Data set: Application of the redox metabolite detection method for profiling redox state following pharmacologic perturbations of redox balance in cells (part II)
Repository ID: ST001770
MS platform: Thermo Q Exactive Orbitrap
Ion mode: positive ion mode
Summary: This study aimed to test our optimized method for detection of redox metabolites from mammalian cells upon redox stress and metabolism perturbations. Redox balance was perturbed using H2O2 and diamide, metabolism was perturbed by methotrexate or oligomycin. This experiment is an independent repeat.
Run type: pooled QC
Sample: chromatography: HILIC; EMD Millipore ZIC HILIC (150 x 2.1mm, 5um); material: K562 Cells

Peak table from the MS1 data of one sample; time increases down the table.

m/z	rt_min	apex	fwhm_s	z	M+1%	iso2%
282.221	7.13	5.6e4	85	-	-	-
211.169	7.13	5.0e4	15	-	-	-
290.269	7.13	4.6e4	20	-	-	-
213.094	7.13	4.2e4	57	-	-	-
327.078	7.13	4.1e4	11	-	-	-
180.102	7.13	4.0e4	26	-	-	-
248.150	7.13	3.3e4	11	-	-	-
245.149	7.16	5.5e4	24	-	-	-
218.025	7.16	5.1e4	11	-	-	-
252.123	7.16	4.8e4	136	-	-	-
89.060	7.16	4.8e4	63	-	-	-
305.991	7.16	4.7e4	15	-	-	-
287.221	7.16	4.7e4	20	-	-	-
226.159	7.16	4.4e4	50	-	-	-
198.112	7.16	4.2e4	101	-	-	-
139.087	7.16	4.0e4	11	-	-	-
760.218	7.16	4.0e4	13	-	-	-
203.139	7.20	1.6e5	15	-	-	-
265.999	7.20	9.0e4	11	-	-	-
188.176	7.20	8.4e4	212	-	-	-
220.093	7.20	8.0e4	13	-	-	-
121.040	7.20	6.6e4	231	-	-	-
166.107	7.20	6.2e4	181	-	-	-
116.057	7.20	6.0e4	9	-	-	-
152.118	7.20	5.6e4	77	-	-	-
210.998	7.20	5.2e4	17	-	-	-
230.140	7.20	4.6e4	9	-	-	-
280.105	7.20	4.5e4	20	-	-	-
228.123	7.20	4.3e4	31	-	-	-
183.102	7.20	4.3e4	9	-	-	-
113.060	7.20	4.2e4	11	-	-	-
216.066	7.20	4.1e4	11	-	-	-
294.227	7.20	4.1e4	11	-	-	-
140.068	7.23	1.0e5	13	-	-	-
445.165	7.23	9.4e4	22	-	-	-
231.134	7.23	9.3e4	11	-	-	-
228.086	7.23	8.8e4	13	-	-	-
582.272	7.23	8.5e4	22	-	-	-
235.036	7.23	8.0e4	13	-	-	-
354.202	7.23	7.8e4	13	-	-	-
409.269	7.23	7.3e4	11	-	-	-
212.105	7.23	6.9e4	17	-	-	-
150.027	7.23	6.8e4	151	-	-	-
272.138	7.23	6.7e4	240	-	-	-
451.303	7.23	6.7e4	63	-	-	-
331.055	7.23	6.6e4	9	-	-	-
434.334	7.23	6.6e4	266	-	-	-
200.184	7.23	6.3e4	253	-	-	-
344.228	7.23	5.9e4	50	-	-	-
142.086	7.23	4.9e4	125	-	-	-
374.043	7.23	4.1e4	9	-	-	-
116.103	7.27	1.2e5	9	-	-	-
236.072	7.27	1.1e5	31	-	-	-
158.093	7.27	9.3e4	13	-	-	-
189.123	7.27	9.3e4	13	-	-	-
198.124	7.27	7.0e4	140	-	-	-
209.069	7.27	7.0e4	26	-	-	-
212.084	7.27	6.7e4	170	-	-	-
170.129	7.27	6.5e4	70	-	-	-
181.108	7.27	6.1e4	17	-	-	-
204.124	7.27	6.1e4	28	-	-	-
177.091	7.27	6.0e4	53	-	-	-
157.097	7.27	5.9e4	138	-	-	-
152.082	7.27	5.9e4	17	-	-	-
125.036	7.27	4.8e4	96	-	-	-
759.220	7.27	4.5e4	15	-	-	-
209.140	7.27	4.4e4	28	-	-	-
171.100	7.27	4.3e4	48	-	-	-
297.242	7.27	4.3e4	9	-	-	-
115.095	7.27	3.5e4	13	-	-	-
252.049	7.31	1.7e5	22	-	-	-
363.090	7.31	6.8e4	9	-	-	-
532.439	7.31	6.6e4	90	-	-	-
575.129	7.31	6.5e4	17	-	-	-
245.150	7.31	5.0e4	11	-	-	-
136.062	7.31	4.6e4	35	-	-	-
365.207	7.31	4.4e4	35	-	-	-
272.258	7.31	3.8e4	11	-	-	-
126.091	7.31	3.3e4	15	-	-	-
350.977	7.34	8.5e4	13	-	-	-
526.431	7.34	4.2e4	26	-	-	-
194.129	7.34	3.8e4	13	-	-	-
206.102	7.38	1.3e5	17	-	-	-
188.101	7.38	8.3e4	18	-	-	-
343.234	7.38	8.2e4	17	-	-	-
437.133	7.38	6.6e4	13	-	-	-
250.188	7.38	5.6e4	83	-	-	-
169.122	7.38	5.4e4	140	-	-	-
246.134	7.38	4.9e4	9	-	-	-
140.107	7.38	4.8e4	13	-	-	-
260.020	7.38	4.7e4	11	-	-	-
156.138	7.38	4.2e4	11	-	-	-
261.054	7.38	3.8e4	9	-	-	-
97.076	7.38	3.5e4	33	-	-	-
174.085	7.42	6.2e4	13	-	-	-
282.002	7.42	6.1e4	11	-	-	-
145.100	7.42	5.5e4	11	-	-	-
91.054	7.42	5.4e4	18	-	-	-
154.086	7.42	5.2e4	85	-	-	-
117.091	7.42	5.1e4	15	-	-	-
327.078	7.42	4.7e4	79	-	-	-
432.387	7.42	4.6e4	11	-	-	-
89.107	7.42	4.2e4	20	-	-	-
194.140	7.42	4.1e4	11	-	-	-
121.065	7.42	4.1e4	13	-	-	-
141.102	7.42	4.0e4	26	-	-	-
113.060	7.42	3.4e4	15	-	-	-
235.154	7.42	3.2e4	9	-	-	-
129.102	7.42	3.2e4	13	-	-	-
149.082	7.42	3.2e4	24	-	-	-
336.326	7.42	3.1e4	9	-	-	-
294.227	7.42	3.1e4	15	-	-	-
229.235	7.42	3.1e4	11	-	-	-
257.152	7.45	8.2e4	129	-	-	-
117.139	7.45	7.7e4	61	-	-	-
376.059	7.45	7.2e4	85	-	-	-
212.087	7.45	6.5e4	11	-	-	-
263.076	7.45	5.4e4	22	-	-	-
471.105	7.45	4.4e4	9	-	-	-
200.164	7.45	4.2e4	18	-	-	-
157.170	7.45	4.2e4	15	-	-	-
234.134	7.45	3.9e4	28	-	-	-
304.175	7.45	3.5e4	9	-	-	-
188.092	7.45	3.5e4	9	-	-	-
342.300	7.45	3.3e4	11	-	-	-
229.154	7.49	1.3e5	18	-	-	-
142.948	7.49	6.9e4	123	-	-	-
238.180	7.49	5.8e4	92	-	-	-
179.129	7.49	4.2e4	11	-	-	-
128.071	7.49	3.9e4	13	-	-	-
148.097	7.53	8.4e4	22	-	-	-
212.105	7.53	6.2e4	9	-	-	-
168.113	7.53	4.8e4	83	-	-	-
240.180	7.53	4.7e4	31	-	-	-
492.404	7.53	4.7e4	15	-	-	-
192.138	7.53	4.5e4	42	-	-	-
193.108	7.53	4.3e4	20	-	-	-
276.144	7.53	4.3e4	9	-	-	-
283.175	7.53	4.2e4	18	-	-	-
278.202	7.53	4.1e4	13	-	-	-
333.334	7.53	3.3e4	9	-	-	-
308.134	7.53	3.2e4	13	-	-	-
167.107	7.56	5.8e4	85	-	-	-
128.107	7.56	5.2e4	33	-	-	-
482.405	7.56	4.8e4	70	-	-	-
449.366	7.56	4.7e4	15	-	-	-
465.376	7.56	4.6e4	15	-	-	-
73.065	7.56	4.2e4	13	-	-	-
153.127	7.56	4.0e4	26	-	-	-
96.957	7.56	4.0e4	15	-	-	-
300.169	7.56	4.0e4	57	-	-	-
277.179	7.56	3.8e4	9	-	-	-
209.140	7.56	3.7e4	18	-	-	-
403.305	7.56	3.7e4	24	-	-	-
106.086	7.56	3.5e4	9	-	-	-
478.389	7.56	3.5e4	20	-	-	-
150.103	7.56	3.3e4	20	-	-	-
103.956	7.60	5.2e4	46	-	-	-
282.221	7.60	5.1e4	59	-	-	-
296.051	7.60	5.0e4	18	-	-	-
611.183	7.60	4.5e4	28	-	-	-
196.980	7.60	4.3e4	20	-	-	-
183.149	7.60	3.9e4	28	-	-	-
202.922	7.64	1.1e5	44	-	-	-
371.315	7.64	4.5e4	13	-	-	-
166.975	7.64	4.4e4	24	-	-	-
143.107	7.64	4.2e4	26	-	-	-
137.107	7.64	3.1e4	11	-	-	-
234.917	7.67	1.2e5	35	-	-	-
154.134	7.67	8.9e4	114	-	-	-
162.929	7.67	8.0e4	50	-	-	-
460.269	7.67	7.0e4	35	-	-	-
207.159	7.67	5.4e4	42	-	-	-
474.379	7.67	4.8e4	31	-	-	-
274.910	7.67	4.8e4	18	-	-	-
181.108	7.67	4.6e4	59	-	-	-
415.042	7.67	4.6e4	24	-	-	-
149.117	7.67	4.6e4	63	-	-	-
760.218	7.67	4.6e4	18	-	-	-
477.152	7.67	4.5e4	35	-	-	-
286.212	7.67	4.2e4	15	-	-	-
471.105	7.67	3.8e4	15	-	-	-
246.134	7.67	3.7e4	20	-	-	-
256.263	7.67	3.4e4	9	-	-	-
215.094	7.67	3.0e4	13	-	-	-
186.944	7.71	7.4e4	44	-	-	-
168.946	7.71	7.3e4	35	-	-	-
139.018	7.71	6.9e4	131	-	-	-
212.105	7.71	6.7e4	13	-	-	-
151.112	7.71	6.0e4	109	-	-	-
268.893	7.71	4.9e4	24	-	-	-
143.154	7.71	4.5e4	33	-	-	-
123.117	7.71	4.2e4	26	-	-	-
230.027	7.71	4.1e4	9	-	-	-
157.097	7.71	3.7e4	13	-	-	-
214.180	7.71	3.6e4	20	-	-	-
110.071	7.71	3.5e4	9	-	-	-
97.076	7.71	3.4e4	15	-	-	-
215.157	7.71	3.4e4	20	-	-	-
388.254	7.71	3.3e4	18	-	-	-
